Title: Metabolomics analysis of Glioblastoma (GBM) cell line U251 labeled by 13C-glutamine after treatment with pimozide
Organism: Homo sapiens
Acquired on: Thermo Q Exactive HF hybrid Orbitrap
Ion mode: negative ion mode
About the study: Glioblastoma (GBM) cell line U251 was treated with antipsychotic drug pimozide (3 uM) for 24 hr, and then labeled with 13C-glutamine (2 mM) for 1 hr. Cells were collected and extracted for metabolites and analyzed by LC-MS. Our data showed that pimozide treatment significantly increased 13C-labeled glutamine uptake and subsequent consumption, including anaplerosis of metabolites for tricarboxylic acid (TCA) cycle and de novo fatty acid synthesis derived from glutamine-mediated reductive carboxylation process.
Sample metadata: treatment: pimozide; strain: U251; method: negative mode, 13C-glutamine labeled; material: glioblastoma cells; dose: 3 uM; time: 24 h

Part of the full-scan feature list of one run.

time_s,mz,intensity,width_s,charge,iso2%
96,154.881,2.0e5,4,-,-
96,228.902,1.8e5,4,-,-
97,190.928,2.6e5,7,-,-
97,134.865,5.2e5,5,-,-
97,163.025,4.3e5,2,-,-
97,201.802,3.5e5,3,-,-
97,136.863,2.0e5,5,-,-
97,270.798,1.9e5,3,-,-
97,207.836,2.8e5,2,-,-
97,376.101,2.3e5,2,-,-
97,239.065,6.4e5,2,1,-
97,132.868,5.3e5,5,-,-
97,297.023,1.9e5,1,-,-
97,193.815,1.8e5,2,-,-
97,205.840,2.8e5,2,-,-
97,180.973,5.1e5,15,-,-
97,248.960,2.2e5,7,-,-
98,202.035,2.7e5,3,-,-
98,124.991,2.7e5,1,-,-
98,521.937,1.7e5,2,-,-
98,628.056,2.4e5,8,-,-
98,114.990,1.7e5,7,-,-
98,270.910,3.5e5,2,-,-
98,272.907,2.0e5,2,-,-
98,247.093,5.2e5,1,-,-
98,321.918,2.0e5,2,-,-
98,261.962,8.2e5,1,-,-
98,252.110,7.9e5,1,-,-
98,263.960,5.2e5,1,-,-
98,84.045,2.3e5,2,-,-
98,595.056,2.1e5,1,-,-
98,319.921,2.1e5,1,-,-
98,182.023,7.2e5,2,-,-
98,266.005,3.8e5,1,-,-
98,147.043,3.2e5,2,-,-
98,271.990,3.0e5,1,-,-
98,74.025,1.2e6,2,-,-
98,260.038,1.0e6,2,1,-
98,315.080,9.4e5,1,1,-
98,282.020,3.6e5,2,-,-
